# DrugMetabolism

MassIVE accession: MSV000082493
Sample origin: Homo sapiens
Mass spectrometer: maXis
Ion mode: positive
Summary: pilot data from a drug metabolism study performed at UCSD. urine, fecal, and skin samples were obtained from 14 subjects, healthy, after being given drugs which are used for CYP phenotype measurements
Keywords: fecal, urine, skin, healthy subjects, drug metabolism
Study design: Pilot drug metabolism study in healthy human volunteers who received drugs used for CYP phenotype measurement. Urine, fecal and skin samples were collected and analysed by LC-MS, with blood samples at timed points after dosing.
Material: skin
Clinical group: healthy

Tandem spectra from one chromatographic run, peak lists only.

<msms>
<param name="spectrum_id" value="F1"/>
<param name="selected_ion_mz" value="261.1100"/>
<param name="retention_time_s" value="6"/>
<masses>111.077 174.980 191.022 213.970 215.091 261.108</masses>
<heights>77 41 82 79 51 1000</heights>
</msms>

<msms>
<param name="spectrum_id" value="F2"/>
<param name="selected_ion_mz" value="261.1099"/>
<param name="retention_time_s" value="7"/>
<masses>111.075 152.951 166.979 237.942 240.933 243.192</masses>
<heights>1000 750 450 500 600 700</heights>
</msms>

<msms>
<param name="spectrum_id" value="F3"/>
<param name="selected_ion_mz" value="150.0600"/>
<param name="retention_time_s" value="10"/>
<masses>98.998 105.032 106.034 122.008 145.020 150.060</masses>
<heights>133 1000 98 208 179 971</heights>
</msms>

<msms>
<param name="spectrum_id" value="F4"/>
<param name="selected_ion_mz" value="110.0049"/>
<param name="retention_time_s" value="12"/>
<masses>82.008 83.010 86.987 96.985 98.008 100.019 101.019 104.999 105.998 110.004</masses>
<heights>791 103 762 179 139 1000 107 978 138 549</heights>
</msms>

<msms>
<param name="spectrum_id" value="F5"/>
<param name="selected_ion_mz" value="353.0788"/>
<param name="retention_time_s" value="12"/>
<masses>191.037 201.008 219.022 238.964 244.057 250.931 258.939 272.064 281.071 350.935</masses>
<heights>203 136 240 139 142 149 152 1000 244 177</heights>
</msms>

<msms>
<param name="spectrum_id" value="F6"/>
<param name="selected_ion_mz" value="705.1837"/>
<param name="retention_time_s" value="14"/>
<masses>203.051 362.097 365.105 366.108 381.079 543.132 705.185</masses>
<heights>41 61 1000 115 30 63 432</heights>
</msms>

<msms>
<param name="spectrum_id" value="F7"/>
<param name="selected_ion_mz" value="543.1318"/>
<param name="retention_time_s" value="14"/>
<masses>245.049 272.067 273.083 281.069 362.096 363.102 365.103 381.080 425.113 543.132</masses>
<heights>44 70 47 144 315 61 321 98 47 1000</heights>
</msms>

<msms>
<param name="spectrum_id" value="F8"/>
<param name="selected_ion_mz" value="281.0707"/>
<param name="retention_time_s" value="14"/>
<masses>155.025 161.026 162.042 183.048 191.036 192.056 200.044 209.047 262.128 281.068</masses>
<heights>205 205 203 285 577 1000 857 390 192 260</heights>
</msms>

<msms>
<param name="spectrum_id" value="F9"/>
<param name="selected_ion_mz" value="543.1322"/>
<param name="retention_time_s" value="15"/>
<masses>200.041 272.065 273.082 281.070 361.076 362.098 363.100 365.106 366.108 543.133</masses>
<heights>47 88 58 168 67 600 93 409 50 1000</heights>
</msms>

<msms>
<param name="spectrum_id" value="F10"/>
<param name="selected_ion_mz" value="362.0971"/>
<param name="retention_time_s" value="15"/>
<masses>127.035 145.047 163.057 182.083 185.040 191.036 203.051 263.064 272.066 281.072</masses>
<heights>294 352 282 174 528 209 1000 150 397 224</heights>
</msms>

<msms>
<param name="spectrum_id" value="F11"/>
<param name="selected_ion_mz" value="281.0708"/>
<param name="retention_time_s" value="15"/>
<masses>127.035 161.029 191.038 192.061 200.041 209.049 231.016 262.130 272.064 279.037</masses>
<heights>158 141 688 350 1000 633 151 163 166 149</heights>
</msms>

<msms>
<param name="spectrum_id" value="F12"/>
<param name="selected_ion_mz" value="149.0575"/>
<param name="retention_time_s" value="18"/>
<masses>84.015 84.039 88.033 102.051 105.026 106.041 113.033 127.035 130.046 149.057</masses>
<heights>20 105 33 152 78 21 20 20 145 1000</heights>
</msms>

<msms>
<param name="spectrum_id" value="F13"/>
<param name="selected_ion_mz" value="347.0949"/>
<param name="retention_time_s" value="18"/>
<masses>105.027 136.055 163.055 199.016 204.094 231.084 258.056 281.080 345.090 347.097</masses>
<heights>45 64 47 54 53 358 68 60 41 1000</heights>
</msms>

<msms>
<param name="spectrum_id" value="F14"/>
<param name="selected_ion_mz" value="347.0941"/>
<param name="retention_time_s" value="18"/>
<masses>127.037 136.059 203.053 213.027 231.084 232.084 267.064 272.067 330.129 347.094</masses>
<heights>25 208 20 20 204 31 22 21 21 1000</heights>
</msms>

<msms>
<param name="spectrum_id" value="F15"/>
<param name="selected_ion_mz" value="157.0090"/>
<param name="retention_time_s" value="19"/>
<masses>93.016 98.008 102.016 109.066 110.056 125.004 130.019 140.030 147.034 157.009</masses>
<heights>128 73 68 89 83 81 141 99 81 1000</heights>
</msms>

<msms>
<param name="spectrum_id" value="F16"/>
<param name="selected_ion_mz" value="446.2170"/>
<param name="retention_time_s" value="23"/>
<masses>86.092 87.096 132.098 133.100 149.057 257.069 337.109</masses>
<heights>203 54 1000 47 130 53 44</heights>
</msms>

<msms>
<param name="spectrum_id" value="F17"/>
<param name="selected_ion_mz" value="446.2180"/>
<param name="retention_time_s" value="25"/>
<masses>86.070 86.091 132.099 133.102 134.104 149.056 152.052 289.066 309.947 430.441</masses>
<heights>43 296 1000 159 48 95 49 36 38 38</heights>
</msms>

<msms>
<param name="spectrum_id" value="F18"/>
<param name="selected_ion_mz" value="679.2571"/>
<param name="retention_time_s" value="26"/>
<masses>179.051 280.161 337.107 353.096 365.134 366.138 385.116 411.969 416.180 479.084</masses>
<heights>113 71 560 74 1000 288 71 67 65 69</heights>
</msms>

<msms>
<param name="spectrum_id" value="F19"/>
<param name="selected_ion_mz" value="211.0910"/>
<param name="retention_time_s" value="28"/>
<masses>105.030 149.057 156.035 167.034 179.027 182.037 186.956 186.990 194.080 195.068</masses>
<heights>431 1000 75 72 65 68 70 79 72 112</heights>
</msms>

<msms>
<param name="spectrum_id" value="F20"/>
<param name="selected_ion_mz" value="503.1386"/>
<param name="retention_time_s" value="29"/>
<masses>145.051 163.053 216.032 231.004 299.123 314.957 325.085 340.079 341.087 503.137</masses>
<heights>100 87 64 85 68 79 73 95 110 1000</heights>
</msms>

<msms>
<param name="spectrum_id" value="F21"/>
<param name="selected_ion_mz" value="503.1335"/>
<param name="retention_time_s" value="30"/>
<masses>163.062 177.014 291.073 313.059 319.079 325.095 341.080 362.025 365.022 503.138</masses>
<heights>73 78 62 72 57 86 294 72 59 1000</heights>
</msms>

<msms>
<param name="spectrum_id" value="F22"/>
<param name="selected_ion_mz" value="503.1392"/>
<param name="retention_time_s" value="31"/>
<masses>177.011 215.078 246.990 285.052 304.962 340.079 341.091 342.086 388.066 503.136</masses>
<heights>57 62 62 60 47 126 171 79 75 1000</heights>
</msms>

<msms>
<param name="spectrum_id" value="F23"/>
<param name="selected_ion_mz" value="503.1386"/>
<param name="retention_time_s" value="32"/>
<masses>201.053 247.049 325.091 329.000 340.089 341.092 342.087 373.010 420.132 503.138</masses>
<heights>29 34 39 28 51 113 33 34 39 1000</heights>
</msms>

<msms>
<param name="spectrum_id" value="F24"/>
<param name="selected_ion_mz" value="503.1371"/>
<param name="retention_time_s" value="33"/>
<masses>230.029 260.047 325.086 327.102 340.080 341.089 354.105 374.129 403.044 503.139</masses>
<heights>30 42 89 29 53 111 27 37 27 1000</heights>
</msms>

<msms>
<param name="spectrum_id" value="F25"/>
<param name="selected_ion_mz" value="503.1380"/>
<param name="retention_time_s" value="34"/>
<masses>163.054 177.020 228.094 279.054 325.089 341.084 342.088 356.065 403.066 503.138</masses>
<heights>31 66 29 23 32 161 35 24 24 1000</heights>
</msms>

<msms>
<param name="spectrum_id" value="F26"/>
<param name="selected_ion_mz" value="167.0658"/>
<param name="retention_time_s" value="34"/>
<masses>84.941 105.032 109.018 120.078 121.080 131.019 131.047 143.009 149.058 167.067</masses>
<heights>92 101 64 1000 81 120 56 81 120 328</heights>
</msms>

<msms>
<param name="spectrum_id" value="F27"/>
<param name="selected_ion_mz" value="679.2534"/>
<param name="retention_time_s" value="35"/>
<masses>307.077 337.111 338.102 344.922 357.081 365.133 366.138 368.068 379.110 433.048</masses>
<heights>99 512 164 88 108 1000 298 88 91 94</heights>
</msms>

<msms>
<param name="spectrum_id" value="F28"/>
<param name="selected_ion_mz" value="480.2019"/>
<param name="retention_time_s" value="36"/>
<masses>120.080 157.047 166.085 167.082 223.060 265.072 319.164 337.101 358.970 372.931</masses>
<heights>505 144 1000 361 161 113 110 598 113 110</heights>
</msms>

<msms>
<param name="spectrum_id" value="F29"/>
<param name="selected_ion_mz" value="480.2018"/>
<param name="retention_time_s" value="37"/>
<masses>120.076 125.024 164.917 166.084 167.087 197.076 223.064 337.107 374.874 410.111</masses>
<heights>251 62 60 1000 151 87 62 212 60 60</heights>
</msms>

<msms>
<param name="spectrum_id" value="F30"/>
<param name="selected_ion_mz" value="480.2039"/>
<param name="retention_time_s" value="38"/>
<masses>120.080 149.053 157.050 166.084 167.089 250.016 302.925 305.028 337.106 339.110</masses>
<heights>361 66 112 1000 171 73 70 73 148 136</heights>
</msms>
